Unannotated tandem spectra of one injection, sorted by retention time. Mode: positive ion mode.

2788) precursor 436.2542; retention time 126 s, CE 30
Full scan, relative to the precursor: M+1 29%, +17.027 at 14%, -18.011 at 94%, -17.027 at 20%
strong (>30%): 147.1151 143.1626 429.4491 77.0874 101.0595 68.9115 430.2586 55.0382 236.2071 132.1576 154.0533 396.3235 324.2482 222.9546 51.0315 108.1438 211.8093 342.2425 92.0322 163.1930 103.9080 427.0000 53.9105 97.0818 214.0411 103.0676 370.1026 71.9939

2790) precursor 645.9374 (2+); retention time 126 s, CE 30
strong (>30%): 645.9351 184.0733
medium (5-30%): 341.2450 184.1699 495.3434 476.3220 140.1435 284.1870 485.2951 495.8443 868.5601 623.7214 385.9354

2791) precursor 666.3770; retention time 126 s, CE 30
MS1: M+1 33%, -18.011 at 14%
strong (>30%): 184.0733
weak (<5%): 86.0966 127.0105 91.0313 144.8505 120.8775

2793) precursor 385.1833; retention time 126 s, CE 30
strong (>30%): 97.0645 109.0658

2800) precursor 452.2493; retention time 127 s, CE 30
strong (>30%): 311.2576
medium (5-30%): 133.0860 83.3541 151.6123 145.5282 53.8834 73.9766

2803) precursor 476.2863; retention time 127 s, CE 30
strong (>30%): 335.2563 320.6068

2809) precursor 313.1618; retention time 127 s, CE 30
strong (>30%): 171.2501 73.6961 96.6516 283.0446 75.7595

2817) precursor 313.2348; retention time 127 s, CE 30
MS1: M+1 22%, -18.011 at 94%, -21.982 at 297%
strong (>30%): 313.2356
medium (5-30%): 181.0839 138.0650 232.8569

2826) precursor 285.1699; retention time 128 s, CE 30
strong (>30%): 77.1857 51.5784 285.1674

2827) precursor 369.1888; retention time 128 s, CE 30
strong (>30%): 123.0802 211.8575 84.3634 153.3341

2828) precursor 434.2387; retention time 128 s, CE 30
strong (>30%): 148.4685 129.5460 72.6827 91.5605 260.1707 176.1111 59.6272

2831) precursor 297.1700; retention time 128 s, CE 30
strong (>30%): 279.2297 109.1016 52.0256 52.2165 64.3236

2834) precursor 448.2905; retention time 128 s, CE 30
strong (>30%): 230.6299 84.2551 126.9652 57.4623 234.3121 81.0749 114.8094 211.4484 123.7541

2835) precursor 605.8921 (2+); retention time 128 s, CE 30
strong (>30%): 184.0729 605.8939 216.1235
medium (5-30%): 498.3361 322.4268 212.4921 689.4164 379.5246 415.2493 162.4506 378.6499

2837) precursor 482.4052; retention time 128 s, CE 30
strong (>30%): 184.0734
medium (5-30%): 133.0862 89.0595 283.1748 101.0601 116.9639

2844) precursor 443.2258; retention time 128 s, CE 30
strong (>30%): 205.7977 197.6310 60.1748 104.2132 127.7905 95.6049 123.9036

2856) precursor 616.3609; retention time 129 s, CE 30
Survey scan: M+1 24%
strong (>30%): 184.0732
medium (5-30%): 616.3682
weak (<5%): 107.2570 153.4051

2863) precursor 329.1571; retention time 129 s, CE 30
strong (>30%): 137.6548 255.1194 70.3885 63.3370 156.7166 181.0018

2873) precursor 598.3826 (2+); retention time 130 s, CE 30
strong (>30%): 598.3885 246.1338 476.3196 375.7673
medium (5-30%): 137.4658 548.3431 765.1147 328.2121 228.1259 227.6816

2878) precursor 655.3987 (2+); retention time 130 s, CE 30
strong (>30%): 184.0733 377.1283 655.4006
medium (5-30%): 216.1259 310.9129 218.4224 252.6352

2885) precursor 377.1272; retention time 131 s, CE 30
strong (>30%): 279.0553 297.0652 261.0450 235.0649
medium (5-30%): 253.0738 331.6715 377.1302 164.1535 82.0545 144.8291

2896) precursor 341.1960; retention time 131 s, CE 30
strong (>30%): 266.2376 233.2701 67.0840

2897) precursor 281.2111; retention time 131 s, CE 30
strong (>30%): 151.0282 150.0266 149.0232
medium (5-30%): 57.0698
weak (<5%): 58.0730 123.1165 181.1582 104.9922 85.9094 123.0803 109.1007 207.0937 54.0349 204.8767

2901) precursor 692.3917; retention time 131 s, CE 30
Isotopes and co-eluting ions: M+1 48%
strong (>30%): 184.0733
weak (<5%): 184.0523 154.0744

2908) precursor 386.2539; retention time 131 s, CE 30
strong (>30%): 85.0287 58.3627 151.1506 52.5167 122.2333

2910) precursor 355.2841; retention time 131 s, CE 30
strong (>30%): 305.1049 235.1260 55.0280 109.1008 96.9839 100.9055

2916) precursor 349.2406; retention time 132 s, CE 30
strong (>30%): 53.0374 54.3366 52.3186 71.3119 242.9492

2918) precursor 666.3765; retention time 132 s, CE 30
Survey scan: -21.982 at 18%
strong (>30%): 184.0732
weak (<5%): 275.2409 413.9599 108.8671

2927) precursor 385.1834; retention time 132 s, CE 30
strong (>30%): 97.0643 83.0859 123.0413 91.0612

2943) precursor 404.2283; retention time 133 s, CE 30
strong (>30%): 373.4810 371.6790 352.2796

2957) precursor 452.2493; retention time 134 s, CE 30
strong (>30%): 311.2575
medium (5-30%): 63.9601 62.0952 305.2242

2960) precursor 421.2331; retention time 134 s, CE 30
strong (>30%): 421.2312 59.0606 88.1129 79.0077 142.9340

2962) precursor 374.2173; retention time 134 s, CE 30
strong (>30%): 81.3261 111.0809 234.9352 179.1480 85.4242 91.6654

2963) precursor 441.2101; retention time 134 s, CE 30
strong (>30%): 376.3196 211.6734 75.3520

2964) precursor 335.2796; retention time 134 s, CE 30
strong (>30%): 123.0800 167.8883 163.9852 84.0158

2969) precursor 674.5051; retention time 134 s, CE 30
strong (>30%): 460.5805

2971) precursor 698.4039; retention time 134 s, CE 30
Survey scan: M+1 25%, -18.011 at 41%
strong (>30%): 184.0732
weak (<5%): 86.0962 369.0609 92.5678 78.4323 73.8208

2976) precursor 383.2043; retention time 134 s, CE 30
strong (>30%): 301.1411 383.2007 153.1386

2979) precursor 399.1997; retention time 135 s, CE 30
strong (>30%): 199.0735 57.0700 101.0956 399.1999
medium (5-30%): 312.0190

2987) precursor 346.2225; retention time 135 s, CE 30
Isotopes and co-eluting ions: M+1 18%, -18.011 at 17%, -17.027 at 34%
strong (>30%): 113.0599 87.1226 104.0345 255.0328

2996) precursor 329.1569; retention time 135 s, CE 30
strong (>30%): 329.1549 255.1182 68.9277 66.9058 84.0745 80.9460 97.0529

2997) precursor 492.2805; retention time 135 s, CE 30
strong (>30%): 363.1734 123.0805 82.2770 74.4476 56.3087 67.7573 132.6721 192.5726

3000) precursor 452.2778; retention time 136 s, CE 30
strong (>30%): 311.2600 97.0647 123.0792 245.2346 89.0593

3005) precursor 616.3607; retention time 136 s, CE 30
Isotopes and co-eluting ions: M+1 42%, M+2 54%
strong (>30%): 184.0732
medium (5-30%): 176.9472 73.0275 210.1734

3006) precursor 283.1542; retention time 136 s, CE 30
strong (>30%): 104.9921 109.1011 283.1510 165.1640 83.0855 123.1164 81.0695 160.8814 67.0796 78.0793 80.0737

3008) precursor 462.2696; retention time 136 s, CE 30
strong (>30%): 88.1119 97.0650 89.7522 442.0034 64.5035

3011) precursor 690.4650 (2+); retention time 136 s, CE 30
strong (>30%): 184.0733 690.4719
medium (5-30%): 184.1703 1196.7463 539.3712 539.8635 833.6556 205.8071 390.4167 1195.7765 679.1899 158.1620

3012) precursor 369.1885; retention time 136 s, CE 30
strong (>30%): 209.0783 89.1030 142.0676 312.9216 237.2521

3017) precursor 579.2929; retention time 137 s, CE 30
strong (>30%): 184.0738 301.1415 368.8368 90.0777

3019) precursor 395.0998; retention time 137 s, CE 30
strong (>30%): 109.1015 341.0956 315.9872

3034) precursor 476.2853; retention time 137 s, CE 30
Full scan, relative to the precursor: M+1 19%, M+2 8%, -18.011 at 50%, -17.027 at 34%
strong (>30%): 99.0442 88.1122 59.0605 115.0653 153.1476

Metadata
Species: Caenorhabditis elegans
Acquired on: Thermo Orbitrap ID-X Tribrid
Genotype: osm-8(dr170) mutant
Material: whole worms (day 1 adults)
Medium: NGM plates with OP50, 51 mM NaCl
Time: day 1 adult
Method: positive mode lipidomics, C18
Sample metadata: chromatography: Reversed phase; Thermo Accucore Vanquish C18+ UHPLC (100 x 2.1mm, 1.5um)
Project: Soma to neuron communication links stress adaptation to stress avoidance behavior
